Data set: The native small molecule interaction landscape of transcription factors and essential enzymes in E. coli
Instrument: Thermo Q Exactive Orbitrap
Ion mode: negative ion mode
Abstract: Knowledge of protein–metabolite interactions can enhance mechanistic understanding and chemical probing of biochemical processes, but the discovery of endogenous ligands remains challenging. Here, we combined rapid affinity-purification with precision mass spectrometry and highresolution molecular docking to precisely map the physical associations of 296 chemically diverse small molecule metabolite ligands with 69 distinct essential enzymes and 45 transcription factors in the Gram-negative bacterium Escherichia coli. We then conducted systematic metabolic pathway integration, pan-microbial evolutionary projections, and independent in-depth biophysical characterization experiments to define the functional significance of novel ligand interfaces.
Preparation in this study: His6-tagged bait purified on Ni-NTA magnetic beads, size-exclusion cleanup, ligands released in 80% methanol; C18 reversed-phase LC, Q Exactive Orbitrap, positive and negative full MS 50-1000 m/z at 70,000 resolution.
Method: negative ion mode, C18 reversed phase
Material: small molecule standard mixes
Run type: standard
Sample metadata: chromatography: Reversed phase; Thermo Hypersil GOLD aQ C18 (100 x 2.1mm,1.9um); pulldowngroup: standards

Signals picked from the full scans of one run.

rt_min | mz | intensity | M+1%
2.31 | 163.839 | 2.5e5 | -
2.32 | 173.071 | 1.4e7 | 11
2.36 | 222.076 | 1.4e7 | 12
2.36 | 352.034 | 1.3e6 | 13
2.36 | 306.029 | 8.5e5 | 11
2.36 | 204.066 | 3.4e5 | 14
2.36 | 481.992 | 2.1e5 | 13
2.36 | 342.006 | 1.6e5 | 15
2.36 | 178.086 | 1.5e5 | 12
2.36 | 529.113 | 1.4e5 | 28
2.36 | 290.052 | 1.4e5 | 22
2.36 | 336.057 | 1.4e5 | 21
2.36 | 236.095 | 1.3e5 | -
2.37 | 395.006 | 1.1e7 | 14
2.37 | 432.980 | 8.7e6 | 15
2.37 | 430.983 | 7.1e6 | 13
2.37 | 441.012 | 6.5e6 | 15
2.37 | 399.000 | 3.2e6 | 15
2.37 | 445.005 | 1.9e6 | 13
2.37 | 436.973 | 8.1e5 | 15
2.37 | 526.959 | 6.7e5 | 19
2.37 | 618.090 | 6.5e5 | 24
2.37 | 458.002 | 4.8e5 | 13
2.37 | 524.964 | 4.1e5 | 15
2.37 | 359.030 | 2.9e5 | 12
2.37 | 478.958 | 1.9e5 | 22
2.37 | 622.084 | 1.8e5 | 24
2.37 | 461.995 | 1.3e5 | -
2.37 | 462.981 | 1.3e5 | 20
2.37 | 530.952 | 1.3e5 | -
2.42 | 229.002 | 2.4e5 | 8
2.44 | 151.039 | 8.9e6 | 12
2.44 | 280.998 | 5.7e5 | 11
2.51 | 250.108 | 2.9e6 | 15
2.51 | 334.061 | 4.9e5 | 16
2.51 | 202.996 | 3.6e5 | -
2.51 | 301.072 | 2.1e5 | 19
2.53 | 241.050 | 5.4e5 | 15
2.75 | 229.014 | 1.4e5 | -
2.77 | 174.055 | 3.5e6 | 11
2.77 | 304.014 | 1.6e6 | 14
2.77 | 258.008 | 1.2e6 | 11
2.77 | 433.971 | 4.2e5 | 16
2.77 | 433.071 | 3.9e5 | 22
2.77 | 288.036 | 2.6e5 | 20
2.77 | 387.966 | 2.4e5 | 15
2.77 | 293.985 | 2.0e5 | 10
2.77 | 242.043 | 1.3e5 | 13
2.83 | 241.050 | 1.3e6 | 16
2.83 | 267.977 | 2.3e5 | 9
2.83 | 237.945 | 2.1e5 | -
2.83 | 359.969 | 2.0e5 | -
2.86 | 269.045 | 1.2e6 | 17
2.88 | 312.051 | 2.1e5 | 16
2.92 | 433.114 | 6.0e5 | 24
2.92 | 469.090 | 1.9e5 | 22
2.93 | 271.061 | 8.6e5 | 16
2.93 | 287.056 | 1.3e5 | -
2.95 | 267.030 | 2.5e5 | 13
2.95 | 252.042 | 1.4e5 | -
2.97 | 419.128 | 1.4e5 | 23
2.99 | 296.951 | 1.6e5 | -
3.01 | 224.938 | 1.9e5 | -
3.04 | 213.055 | 3.9e5 | 15
3.06 | 323.103 | 5.0e5 | 19
3.06 | 229.086 | 2.2e5 | 18
3.08 | 301.071 | 2.2e6 | 18
3.08 | 431.097 | 5.0e5 | 24
3.08 | 273.076 | 2.0e5 | -
3.08 | 401.171 | 1.3e5 | 25
3.09 | 250.108 | 1.3e5 | -
3.11 | 498.289 | 2.7e7 | 30
3.11 | 166.993 | 8.8e6 | 3
3.11 | 334.994 | 4.1e6 | 7
3.11 | 212.998 | 1.1e6 | 6
3.11 | 628.246 | 9.0e5 | 33
3.11 | 286.072 | 2.3e5 | 14
3.11 | 566.277 | 2.1e5 | 31
3.11 | 582.240 | 1.9e5 | 28
3.11 | 712.199 | 1.4e5 | 35
3.11 | 285.080 | 1.2e5 | -
3.13 | 451.150 | 3.3e5 | 30
3.13 | 165.985 | 1.6e5 | -
3.13 | 406.131 | 1.4e5 | 27
3.14 | 438.155 | 3.2e5 | 25
3.14 | 348.051 | 2.1e5 | 21
3.16 | 288.076 | 4.1e5 | 11
3.16 | 285.040 | 2.5e5 | 17
3.16 | 158.117 | 2.2e5 | 10
3.18 | 257.045 | 2.4e5 | -
3.21 | 282.077 | 7.8e5 | 19
3.21 | 171.101 | 3.9e5 | 12
3.21 | 316.013 | 3.4e5 | 13
3.23 | 186.055 | 8.4e6 | 12
3.23 | 271.061 | 1.1e6 | 16
3.25 | 163.839 | 2.0e5 | -
3.25 | 165.836 | 1.9e5 | -
3.27 | 327.163 | 4.6e5 | -
3.27 | 257.081 | 1.6e5 | -
3.27 | 185.117 | 1.6e5 | -
